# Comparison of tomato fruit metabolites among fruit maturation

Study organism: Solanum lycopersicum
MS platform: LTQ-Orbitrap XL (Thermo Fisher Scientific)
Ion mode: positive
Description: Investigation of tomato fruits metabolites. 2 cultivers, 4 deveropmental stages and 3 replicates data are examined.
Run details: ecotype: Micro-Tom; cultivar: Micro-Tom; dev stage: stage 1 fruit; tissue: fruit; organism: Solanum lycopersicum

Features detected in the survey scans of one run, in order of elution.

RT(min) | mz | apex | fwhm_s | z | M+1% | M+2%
20.60 | 626.244 | 2.2e5 | 12 | 1 | 28 | -
20.60 | 468.270 | 7.2e4 | 12 | 2 | 39 | -
20.60 | 219.102 | 6.1e4 | 13 | - | - | -
20.60 | 591.207 | 5.7e4 | 12 | 1 | 31 | -
20.60 | 509.129 | 4.0e4 | 8 | - | - | -
20.60 | 467.155 | 3.8e4 | 10 | - | - | -
20.63 | 609.218 | 1.0e5 | 12 | 1 | 32 | -
20.63 | 734.352 | 4.7e4 | 8 | 2 | 87 | -
20.65 | 457.207 | 1.7e5 | 13 | 1 | 22 | -
20.65 | 100.055 | 1.2e5 | 12 | - | - | -
20.65 | 459.264 | 6.2e4 | 13 | 2 | 58 | -
20.65 | 100.167 | 5.6e4 | 12 | - | - | -
20.68 | 260.222 | 1.1e5 | 10 | 1 | 16 | -
20.68 | 536.249 | 9.9e4 | 12 | 1 | 38 | -
20.68 | 374.196 | 7.0e4 | 12 | - | - | -
20.73 | 235.177 | 5.6e4 | 17 | - | - | -
20.76 | 832.469 | 2.9e5 | 10 | 1 | 44 | 16
20.76 | 670.416 | 6.6e4 | 10 | 1 | 57 | -
20.82 | 490.353 | 3.9e5 | 11 | 1 | 36 | -
20.82 | 936.517 | 6.0e4 | 18 | - | - | -
20.82 | 198.635 | 5.5e4 | 34 | - | - | -
20.82 | 123.173 | 4.2e4 | 7 | - | - | -
20.84 | 407.733 | 1.5e5 | 12 | 2 | 42 | -
20.84 | 472.342 | 1.4e5 | 11 | 1 | 35 | -
20.84 | 431.530 | 1.2e5 | 11 | 3 | 69 | -
20.84 | 644.289 | 1.1e5 | 8 | 2 | 51 | -
20.84 | 946.501 | 1.1e5 | 10 | 1 | 54 | -
20.84 | 241.071 | 1.0e5 | 21 | - | - | -
20.84 | 115.039 | 1.0e5 | 21 | - | - | -
20.84 | 1189.580 | 6.8e4 | 7 | 1 | 72 | -
20.84 | 669.794 | 6.8e4 | 12 | 2 | 89 | -
20.84 | 327.244 | 5.8e4 | 10 | - | - | -
20.84 | 671.791 | 5.0e4 | 13 | - | - | -
20.84 | 477.275 | 4.0e4 | 18 | - | - | -
20.84 | 939.944 | 4.0e4 | 10 | - | - | -
20.86 | 662.262 | 4.2e5 | 11 | 2 | 103 | -
20.86 | 436.856 | 3.4e5 | 11 | 3 | 52 | -
20.86 | 976.511 | 2.8e5 | 10 | 1 | 49 | 16
20.86 | 677.783 | 2.1e5 | 11 | 2 | 57 | -
20.86 | 488.759 | 2.1e5 | 13 | 2 | 64 | -
20.86 | 141.291 | 1.7e5 | 7 | - | - | -
20.86 | 259.081 | 1.5e5 | 19 | 1 | 15 | -
20.86 | 847.407 | 1.4e5 | 7 | 3 | 118 | -
20.86 | 647.786 | 1.2e5 | 11 | 2 | 57 | -
20.86 | 667.792 | 6.4e4 | 11 | 2 | 62 | -
20.86 | 581.236 | 6.1e4 | 10 | 2 | 54 | -
20.86 | 574.374 | 5.7e4 | 21 | - | - | -
20.86 | 645.544 | 5.0e4 | 7 | - | - | -
20.86 | 161.080 | 4.6e4 | 11 | - | - | -
20.86 | 855.393 | 4.6e4 | 11 | 3 | 196 | -
20.86 | 1138.564 | 4.4e4 | 8 | - | - | -
20.86 | 198.631 | 4.4e4 | 16 | - | - | -
20.89 | 657.789 | 3.5e5 | 11 | 2 | 65 | -
20.89 | 442.180 | 2.6e5 | 11 | 3 | 64 | -
20.89 | 141.179 | 2.5e5 | 8 | - | - | -
20.89 | 525.286 | 2.4e5 | 10 | 2 | 51 | -
20.89 | 619.208 | 2.3e5 | 15 | 1 | 26 | -
20.89 | 487.166 | 2.3e5 | 15 | 1 | 21 | -
20.89 | 473.754 | 2.2e5 | 12 | 2 | 55 | -
20.89 | 646.798 | 2.1e5 | 11 | 2 | 74 | -
20.89 | 569.786 | 1.8e5 | 10 | 2 | 51 | -
20.89 | 654.785 | 1.1e5 | 11 | 2 | 73 | -
20.89 | 868.730 | 9.6e4 | 8 | 3 | 98 | -
20.89 | 1279.121 | 9.5e4 | 10 | 2 | 123 | -
20.89 | 141.235 | 7.3e4 | 7 | - | - | -
20.89 | 853.082 | 7.0e4 | 8 | 3 | 104 | -
20.89 | 865.044 | 6.3e4 | 7 | 3 | 227 | -
20.89 | 496.877 | 5.6e4 | 11 | - | - | -
20.89 | 1274.619 | 4.8e4 | 11 | - | - | -
20.89 | 754.437 | 4.5e4 | 15 | 1 | 70 | -
20.89 | 657.328 | 4.5e4 | 11 | 2 | 75 | -
20.89 | 661.264 | 4.2e4 | 7 | 2 | 69 | -
20.89 | 203.615 | 3.8e4 | 10 | - | - | -
20.91 | 576.389 | 4.0e5 | 11 | 1 | 43 | -
20.91 | 592.384 | 3.0e5 | 13 | 1 | 36 | -
20.91 | 670.788 | 1.6e5 | 11 | 2 | 71 | -
20.91 | 414.336 | 8.3e4 | 11 | 1 | 24 | -
20.91 | 430.331 | 8.0e4 | 11 | - | - | -
20.91 | 685.769 | 8.0e4 | 11 | 2 | 68 | -
20.91 | 437.525 | 7.1e4 | 13 | - | - | -
20.91 | 101.833 | 6.2e4 | 11 | - | - | -
20.91 | 189.737 | 3.9e4 | 19 | - | - | -
20.93 | 902.384 | 1.6e5 | 9 | 2 | 83 | -
20.93 | 416.352 | 5.3e4 | 12 | - | - | -
20.96 | 578.405 | 4.0e5 | 12 | 1 | 40 | -
20.96 | 949.261 | 2.7e5 | 12 | 1 | 50 | 16
20.96 | 467.262 | 5.7e4 | 11 | - | - | -
20.98 | 499.123 | 2.8e5 | 12 | 1 | 28 | -
20.98 | 1160.578 | 4.5e4 | 9 | - | - | -
21.01 | 526.294 | 1.8e5 | 13 | 2 | 53 | -
21.01 | 363.725 | 4.7e4 | 18 | - | - | -
21.03 | 444.751 | 1.9e5 | 17 | 2 | 49 | -
21.03 | 116.728 | 1.2e5 | 11 | - | - | -
21.03 | 888.495 | 8.6e4 | 13 | 1 | 40 | -
21.03 | 526.280 | 8.6e4 | 18 | 2 | 43 | -
21.03 | 116.839 | 5.5e4 | 11 | - | - | -
21.03 | 547.760 | 5.0e4 | 14 | - | - | -
21.06 | 459.756 | 8.9e4 | 15 | - | - | -
21.08 | 546.291 | 8.5e4 | 9 | 2 | 39 | -
21.08 | 536.769 | 7.4e4 | 17 | 2 | 54 | -
21.08 | 552.233 | 5.5e4 | 12 | 2 | 97 | -
21.11 | 525.778 | 1.3e5 | 17 | 1 | 29 | -
21.11 | 453.756 | 4.4e4 | 8 | 2 | 46 | -
21.14 | 1068.559 | 3.6e5 | 11 | 1 | 51 | 17
21.14 | 612.411 | 2.9e5 | 12 | 1 | 35 | 6
21.14 | 548.307 | 2.0e5 | 16 | 2 | 59 | -
21.14 | 534.248 | 1.4e5 | 12 | 1 | 23 | 96
21.14 | 450.358 | 9.2e4 | 11 | 1 | 32 | -
21.14 | 544.756 | 7.4e4 | 19 | 2 | 59 | -
21.14 | 547.299 | 3.9e4 | 20 | - | - | -
21.16 | 457.207 | 3.7e5 | 12 | 1 | 22 | -
21.16 | 1032.538 | 1.2e5 | 12 | 1 | 57 | -
21.19 | 629.315 | 6.1e4 | 8 | 2 | 63 | -
21.21 | 388.175 | 3.9e5 | 16 | 1 | 20 | -
21.21 | 567.255 | 1.7e5 | 12 | 1 | 32 | -
21.27 | 857.271 | 5.7e4 | 10 | 1 | 48 | -
21.31 | 102.168 | 3.0e5 | 7 | - | - | -
21.31 | 550.228 | 2.0e5 | 16 | 1 | 32 | -
21.31 | 549.296 | 1.4e5 | 11 | 2 | 64 | -
21.31 | 624.411 | 9.9e4 | 11 | 1 | 36 | -
21.31 | 1080.559 | 7.5e4 | 11 | 1 | 51 | -
21.31 | 968.506 | 7.1e4 | 10 | 1 | 53 | -
21.34 | 124.015 | 5.4e4 | 46 | - | - | -
21.34 | 482.787 | 4.1e4 | 8 | - | - | -
21.36 | 125.986 | 4.9e4 | 46 | - | - | -
21.36 | 235.177 | 4.5e4 | 19 | - | - | -
21.36 | 476.213 | 4.4e4 | 10 | - | - | -
21.38 | 102.168 | 3.5e5 | 5 | - | - | -
21.38 | 235.184 | 5.6e4 | 35 | - | - | -
21.43 | 327.260 | 3.8e4 | 7 | - | - | -
21.45 | 1108.554 | 8.6e4 | 9 | 1 | 60 | -
21.47 | 652.406 | 2.4e5 | 9 | 1 | 34 | 8
21.47 | 563.294 | 1.6e5 | 9 | 2 | 65 | -
21.47 | 634.395 | 7.0e4 | 10 | 1 | 47 | -
21.47 | 490.353 | 4.1e4 | 8 | - | - | -
21.49 | 102.279 | 2.8e5 | 6 | - | - | -
21.49 | 1094.538 | 1.4e5 | 10 | 1 | 48 | 18
21.49 | 556.286 | 8.5e4 | 11 | 2 | 52 | -
21.49 | 482.285 | 5.4e4 | 17 | - | - | -
21.53 | 919.451 | 9.0e4 | 16 | - | - | -
21.55 | 919.626 | 6.3e4 | 15 | - | - | -
21.55 | 327.247 | 5.6e4 | 10 | - | - | -
21.55 | 594.466 | 4.7e4 | 10 | - | - | -
21.57 | 487.166 | 2.9e5 | 11 | 1 | 17 | -
21.57 | 597.409 | 2.0e5 | 13 | - | - | -
21.57 | 594.379 | 1.4e5 | 17 | 1 | 36 | -
21.57 | 298.205 | 1.4e5 | 11 | - | - | -
21.57 | 479.236 | 1.3e5 | 22 | - | - | -
21.57 | 594.426 | 1.3e5 | 11 | 1 | 38 | -
21.57 | 509.719 | 5.5e4 | 13 | - | - | -
21.57 | 494.738 | 5.0e4 | 11 | 2 | 52 | -
21.57 | 919.342 | 4.9e4 | 10 | - | - | -
21.57 | 594.344 | 4.7e4 | 12 | - | - | -
21.57 | 918.874 | 4.6e4 | 11 | 2 | 137 | -
21.57 | 918.750 | 4.5e4 | 13 | 1 | 66 | -
21.57 | 918.200 | 4.5e4 | 10 | - | - | -
21.57 | 578.188 | 4.5e4 | 16 | - | - | -
21.57 | 918.279 | 4.3e4 | 15 | 2 | 101 | -
21.57 | 919.317 | 4.2e4 | 12 | 3 | 120 | -
21.57 | 578.062 | 4.1e4 | 13 | - | - | -
21.57 | 918.217 | 4.0e4 | 7 | 2 | 146 | -
21.57 | 594.337 | 3.8e4 | 15 | - | - | -
21.59 | 919.538 | 3.9e5 | 12 | - | - | -
21.59 | 470.747 | 3.4e5 | 13 | 2 | 54 | -
21.59 | 502.234 | 1.2e5 | 10 | 2 | 31 | -
21.59 | 594.365 | 7.9e4 | 11 | - | - | -
21.59 | 918.288 | 7.4e4 | 9 | 3 | 178 | -
21.59 | 432.357 | 6.3e4 | 16 | - | - | -
21.59 | 918.253 | 5.2e4 | 15 | 3 | 246 | -
21.59 | 633.996 | 4.7e4 | 6 | - | - | -
21.59 | 918.157 | 4.3e4 | 9 | 1 | 91 | -
21.59 | 189.730 | 4.1e4 | 20 | - | - | -
21.59 | 918.796 | 4.1e4 | 11 | 2 | 71 | -
21.61 | 919.008 | 4.2e5 | 10 | 1 | 20 | -
21.61 | 486.212 | 2.8e5 | 12 | 2 | 73 | -
21.61 | 481.739 | 2.2e5 | 13 | 2 | 53 | -
21.61 | 319.489 | 1.8e5 | 12 | 3 | 49 | -
21.61 | 289.092 | 1.8e5 | 12 | 1 | 13 | -
21.61 | 324.813 | 1.1e5 | 10 | - | - | -
21.61 | 102.391 | 1.1e5 | 13 | - | - | -
21.61 | 259.191 | 7.1e4 | 11 | - | - | -
21.61 | 471.735 | 6.8e4 | 16 | 2 | 82 | -
21.61 | 918.733 | 6.6e4 | 11 | 1 | 52 | -
21.61 | 198.646 | 6.6e4 | 6 | - | - | -
21.61 | 918.267 | 6.5e4 | 12 | 2 | 78 | -
21.61 | 327.236 | 6.5e4 | 10 | - | - | -
21.61 | 578.143 | 5.8e4 | 15 | - | - | -
21.61 | 314.163 | 5.6e4 | 19 | 3 | 88 | -
21.61 | 189.727 | 5.1e4 | 19 | - | - | -
21.61 | 912.076 | 4.6e4 | 12 | 1 | 58 | -
21.61 | 925.002 | 4.5e4 | 15 | 1 | 52 | -
21.61 | 198.640 | 4.3e4 | 13 | - | - | -
21.63 | 297.704 | 3.1e5 | 12 | - | - | -
21.63 | 459.756 | 3.0e5 | 11 | 2 | 44 | -
21.63 | 918.423 | 2.6e5 | 11 | 1 | 48 | -
21.63 | 918.597 | 2.2e5 | 9 | 1 | 24 | -
21.63 | 229.627 | 2.1e5 | 15 | 2 | 15 | -
21.63 | 918.576 | 2.1e5 | 11 | 1 | 49 | 16
21.63 | 918.403 | 1.4e5 | 16 | 1 | 42 | 18
21.63 | 271.081 | 1.2e5 | 12 | - | - | -
21.63 | 919.596 | 1.1e5 | 7 | - | - | -
21.63 | 229.878 | 1.1e5 | 15 | - | - | -
21.63 | 918.656 | 9.2e4 | 13 | 1 | 51 | -
21.63 | 148.600 | 7.8e4 | 11 | - | - | -
21.63 | 482.742 | 6.8e4 | 6 | - | - | -
21.63 | 189.734 | 5.4e4 | 20 | - | - | -
21.63 | 189.741 | 5.0e4 | 19 | - | - | -
21.63 | 189.748 | 4.6e4 | 21 | - | - | -
21.63 | 577.971 | 4.2e4 | 9 | - | - | -
21.63 | 918.116 | 4.1e4 | 7 | - | - | -
21.63 | 481.278 | 4.0e4 | 15 | - | - | -
21.63 | 189.716 | 3.9e4 | 15 | - | - | -
21.63 | 577.922 | 3.8e4 | 21 | - | - | -
21.65 | 918.540 | 4.3e5 | 16 | - | - | -
21.65 | 478.734 | 2.2e5 | 24 | - | - | -
21.65 | 919.250 | 1.9e5 | 11 | 1 | 52 | 15
21.65 | 501.733 | 1.8e5 | 13 | - | - | -
21.65 | 920.483 | 9.8e4 | 15 | - | - | -
21.65 | 327.243 | 9.2e4 | 15 | - | - | -
21.65 | 198.643 | 9.1e4 | 13 | - | - | -
21.65 | 920.545 | 8.6e4 | 21 | - | - | -
21.65 | 1012.512 | 5.2e4 | 14 | 1 | 63 | -
21.65 | 390.709 | 5.0e4 | 15 | - | - | -
21.65 | 189.759 | 4.7e4 | 15 | - | - | -
21.65 | 209.154 | 4.7e4 | 10 | - | - | -
21.65 | 189.756 | 4.4e4 | 17 | - | - | -
21.65 | 189.745 | 4.4e4 | 20 | - | - | -
21.65 | 198.636 | 4.2e4 | 12 | - | - | -
21.65 | 578.103 | 4.1e4 | 11 | - | - | -
21.65 | 1152.680 | 4.0e4 | 15 | 1 | 59 | -
21.65 | 189.720 | 3.9e4 | 19 | - | - | -
21.65 | 189.712 | 3.8e4 | 19 | - | - | -
21.67 | 918.449 | 2.6e5 | 16 | 1 | 48 | 17
21.67 | 918.566 | 1.4e5 | 18 | 1 | 70 | 23
21.67 | 682.838 | 1.3e5 | 9 | - | - | -
21.67 | 919.570 | 7.2e4 | 14 | 1 | 46 | -
21.67 | 918.361 | 7.0e4 | 9 | 3 | 94 | -
21.67 | 493.744 | 6.8e4 | 15 | 2 | 68 | -
21.67 | 918.223 | 4.6e4 | 10 | - | - | -
21.67 | 908.521 | 3.9e4 | 11 | - | - | -
21.69 | 896.464 | 1.5e5 | 11 | 1 | 52 | 16
21.69 | 918.329 | 4.7e4 | 14 | - | - | -
21.69 | 1364.670 | 4.6e4 | 10 | 1 | 67 | -
21.72 | 439.196 | 8.1e4 | 12 | - | - | -
21.72 | 891.495 | 7.3e4 | 10 | 1 | 46 | -
21.72 | 729.442 | 5.7e4 | 9 | - | - | -
21.72 | 691.352 | 4.2e4 | 7 | - | - | -
21.72 | 578.176 | 4.0e4 | 7 | - | - | -
21.74 | 474.233 | 1.4e5 | 12 | - | - | -
21.74 | 683.340 | 7.8e4 | 9 | - | - | -
21.76 | 452.749 | 5.8e4 | 8 | 2 | 53 | -
21.76 | 296.106 | 5.0e4 | 20 | - | - | -
21.78 | 448.342 | 2.0e5 | 9 | 1 | 33 | -
21.78 | 1066.543 | 9.4e4 | 9 | 1 | 56 | -
21.80 | 1108.554 | 4.5e4 | 13 | - | - | -
21.80 | 677.282 | 4.1e4 | 10 | - | - | -
21.82 | 295.102 | 4.1e5 | 16 | - | - | -
21.82 | 273.076 | 1.0e5 | 12 | - | - | -
21.82 | 889.240 | 9.8e4 | 8 | 1 | 37 | -
21.82 | 951.480 | 8.8e4 | 9 | 1 | 48 | -
21.82 | 435.128 | 6.8e4 | 11 | - | - | -
21.84 | 457.155 | 3.6e5 | 18 | 1 | 19 | -
21.86 | 1050.548 | 3.9e5 | 12 | 1 | 53 | 17
21.86 | 536.306 | 6.0e4 | 11 | 1 | 21 | -
21.86 | 444.751 | 5.4e4 | 11 | - | - | -
21.89 | 750.318 | 6.4e4 | 9 | 1 | 46 | -
21.89 | 482.759 | 4.7e4 | 8 | 2 | 53 | -
21.91 | 508.363 | 9.0e4 | 10 | 1 | 32 | -
21.91 | 1126.564 | 8.5e4 | 10 | 1 | 46 | -
21.91 | 490.353 | 6.0e4 | 30 | 1 | 41 | -
21.91 | 548.307 | 5.9e4 | 13 | 2 | 54 | -
21.91 | 576.270 | 5.9e4 | 13 | 1 | 28 | -
21.91 | 498.254 | 4.5e4 | 10 | - | - | -
21.93 | 550.228 | 1.6e5 | 10 | 1 | 31 | -
21.93 | 235.176 | 4.2e4 | 27 | - | - | -
21.96 | 388.175 | 7.0e4 | 12 | - | - | -
22.01 | 650.390 | 2.6e5 | 11 | 1 | 39 | -
22.01 | 464.249 | 4.6e4 | 17 | - | - | -
22.01 | 488.337 | 4.5e4 | 11 | 1 | 33 | -
22.03 | 562.286 | 2.0e5 | 9 | 2 | 46 | -
22.03 | 1106.538 | 1.2e5 | 10 | 1 | 55 | -
22.03 | 607.320 | 1.2e5 | 11 | 2 | 52 | -
22.03 | 902.511 | 4.9e4 | 13 | 1 | 53 | -
22.06 | 563.294 | 2.0e5 | 10 | 2 | 58 | -
22.09 | 652.406 | 2.8e5 | 33 | 1 | 41 | 7
22.15 | 967.308 | 2.1e5 | 10 | 1 | 58 | 21
22.15 | 578.299 | 1.9e5 | 9 | 2 | 61 | -
22.15 | 526.293 | 1.5e5 | 10 | 2 | 61 | -
22.15 | 714.276 | 8.6e4 | 10 | 1 | 37 | -
22.15 | 1138.564 | 7.9e4 | 9 | 1 | 50 | -
22.15 | 459.222 | 5.6e4 | 14 | 1 | 28 | -
22.15 | 453.264 | 3.8e4 | 10 | 2 | 48 | -
22.18 | 332.279 | 1.6e5 | 12 | 1 | 20 | -
22.18 | 1100.585 | 9.6e4 | 9 | 1 | 51 | 30
22.18 | 1083.559 | 6.2e4 | 9 | 1 | 50 | -
22.20 | 618.305 | 6.3e4 | 12 | 1 | 33 | -
22.23 | 933.266 | 1.9e5 | 12 | 1 | 43 | 19
22.23 | 374.160 | 1.2e5 | 14 | 1 | 24 | -
22.29 | 951.480 | 2.7e5 | 9 | 1 | 53 | 12
22.29 | 756.453 | 2.2e5 | 16 | 1 | 44 | 11
22.29 | 476.737 | 8.3e4 | 11 | 2 | 49 | -
22.29 | 789.427 | 4.6e4 | 9 | - | - | -
22.29 | 627.374 | 4.6e4 | 9 | - | - | -
22.29 | 329.689 | 4.5e4 | 11 | 2 | 56 | -
22.29 | 968.506 | 4.4e4 | 12 | 1 | 55 | -
22.29 | 429.300 | 4.0e4 | 7 | - | - | -
22.32 | 677.282 | 8.0e4 | 12 | 1 | 33 | -
22.32 | 934.501 | 4.1e4 | 11 | - | - | -
22.35 | 541.299 | 3.9e5 | 11 | 2 | 50 | -
22.35 | 1064.564 | 1.0e5 | 11 | 1 | 51 | -
22.35 | 679.297 | 1.0e5 | 12 | 1 | 41 | -
22.35 | 1082.575 | 8.1e4 | 9 | 1 | 46 | -
22.35 | 898.480 | 6.0e4 | 11 | 1 | 47 | -
22.35 | 976.511 | 5.1e4 | 9 | - | - | -
22.35 | 686.265 | 4.9e4 | 12 | - | - | -
22.38 | 781.329 | 1.3e5 | 14 | 1 | 40 | 12
22.38 | 147.031 | 8.7e4 | 233 | - | - | -
22.41 | 235.175 | 4.2e4 | 13 | - | - | -
22.41 | 596.415 | 3.9e4 | 13 | 1 | 38 | -
22.44 | 460.272 | 2.6e5 | 8 | 2 | 46 | -
22.44 | 416.352 | 2.5e5 | 12 | 1 | 30 | -
22.44 | 1032.538 | 7.3e4 | 9 | 1 | 54 | -
22.44 | 1050.549 | 7.0e4 | 11 | 1 | 44 | -
22.44 | 100.279 | 5.8e4 | 8 | - | - | -
22.44 | 235.177 | 5.7e4 | 14 | - | - | -
22.44 | 327.243 | 3.8e4 | 10 | - | - | -
22.47 | 576.389 | 3.8e5 | 10 | 1 | 44 | -
22.47 | 525.286 | 2.5e5 | 10 | 2 | 52 | -
22.47 | 1232.628 | 5.9e4 | 9 | 1 | 78 | -
22.47 | 740.458 | 5.6e4 | 12 | 1 | 58 | -
22.49 | 435.128 | 8.2e4 | 11 | 1 | 29 | -
22.51 | 377.512 | 8.0e4 | 11 | - | - | -
22.53 | 723.334 | 6.5e4 | 9 | 1 | 39 | -
22.53 | 592.384 | 4.8e4 | 14 | 1 | 48 | -
22.53 | 588.768 | 4.1e4 | 9 | 2 | 78 | -
22.55 | 407.733 | 4.1e5 | 11 | 2 | 43 | -
22.55 | 488.759 | 3.8e5 | 10 | 2 | 41 | -
22.55 | 247.133 | 3.6e5 | 16 | 1 | 16 | -
22.55 | 619.208 | 3.4e5 | 10 | 1 | 26 | -
22.55 | 487.166 | 3.4e5 | 11 | 1 | 21 | -
22.55 | 123.285 | 2.9e5 | 10 | - | - | -
22.55 | 326.706 | 2.6e5 | 10 | 2 | 30 | -
22.55 | 392.727 | 2.6e5 | 11 | 2 | 40 | -
22.55 | 565.771 | 2.6e5 | 10 | 2 | 66 | -
22.55 | 259.081 | 2.4e5 | 11 | 1 | 15 | -
22.55 | 265.143 | 2.1e5 | 16 | - | - | -
22.55 | 581.236 | 2.0e5 | 10 | 2 | 103 | -
22.55 | 241.071 | 2.0e5 | 10 | 1 | 9 | -
22.55 | 784.448 | 1.4e5 | 9 | 1 | 33 | -
22.55 | 596.757 | 1.3e5 | 9 | 2 | 63 | -
22.55 | 576.301 | 1.2e5 | 13 | 2 | 60 | -
22.55 | 653.390 | 8.7e4 | 13 | - | - | -
22.55 | 563.809 | 8.6e4 | 9 | 2 | 35 | -
22.55 | 1109.056 | 8.6e4 | 8 | - | - | -
22.55 | 589.762 | 7.4e4 | 11 | 2 | 60 | -
22.55 | 566.759 | 7.2e4 | 10 | 2 | 45 | -
22.55 | 563.771 | 6.0e4 | 6 | - | - | -
22.55 | 653.378 | 5.8e4 | 6 | - | - | -
22.55 | 198.645 | 5.6e4 | 9 | - | - | -
22.55 | 578.312 | 5.2e4 | 14 | - | - | -
22.55 | 739.371 | 5.0e4 | 9 | 3 | 115 | -
22.55 | 271.081 | 4.7e4 | 13 | - | - | -
22.55 | 140.824 | 4.7e4 | 10 | - | - | -
22.55 | 327.239 | 4.5e4 | 25 | - | - | -
22.55 | 189.735 | 4.5e4 | 13 | - | - | -
22.55 | 355.160 | 4.5e4 | 10 | - | - | -
22.55 | 189.742 | 4.4e4 | 14 | - | - | -
22.55 | 223.060 | 4.2e4 | 13 | - | - | -
22.55 | 229.122 | 4.2e4 | 14 | - | - | -
22.55 | 189.749 | 3.8e4 | 17 | - | - | -
22.57 | 576.762 | 1.5e5 | 10 | 2 | 67 | -
22.57 | 382.838 | 1.5e5 | 10 | 3 | 58 | -
22.57 | 115.039 | 1.3e5 | 11 | - | - | -
22.57 | 289.092 | 6.7e4 | 11 | - | - | -
22.57 | 976.511 | 6.0e4 | 10 | 1 | 64 | -
22.57 | 123.396 | 5.5e4 | 10 | - | - | -
22.57 | 133.050 | 4.2e4 | 11 | - | - | -
22.59 | 388.162 | 9.1e4 | 13 | 3 | 67 | -
22.59 | 745.047 | 4.6e4 | 6 | 3 | 125 | -
22.61 | 577.309 | 2.5e5 | 17 | 2 | 60 | -
22.61 | 282.170 | 9.0e4 | 16 | - | - | -
22.61 | 652.366 | 5.2e4 | 14 | - | - | -
22.61 | 457.139 | 4.3e4 | 14 | 1 | 46 | -
22.66 | 198.648 | 4.6e4 | 20 | - | - | -
22.66 | 570.301 | 4.2e4 | 14 | 2 | 65 | -
22.68 | 459.264 | 1.2e5 | 10 | 2 | 50 | -
22.68 | 284.128 | 4.7e4 | 13 | - | - | -
22.68 | 552.281 | 4.2e4 | 8 | - | - | -
22.68 | 636.411 | 3.8e4 | 8 | - | - | -
22.70 | 100.055 | 1.9e5 | 10 | - | - | -
22.70 | 534.291 | 9.6e4 | 11 | 2 | 53 | -
22.70 | 100.167 | 9.0e4 | 9 | - | - | -
22.70 | 414.337 | 8.5e4 | 13 | 1 | 29 | -
22.70 | 716.398 | 7.8e4 | 10 | 2 | 61 | -
22.70 | 1050.548 | 5.7e4 | 10 | 1 | 56 | -
22.70 | 738.442 | 4.8e4 | 10 | 1 | 42 | -
22.73 | 898.480 | 2.0e5 | 10 | 1 | 55 | -
22.73 | 576.271 | 6.3e4 | 12 | - | - | -
22.73 | 504.280 | 4.3e4 | 14 | - | - | -
22.75 | 1044.538 | 4.0e5 | 9 | 1 | 56 | 17
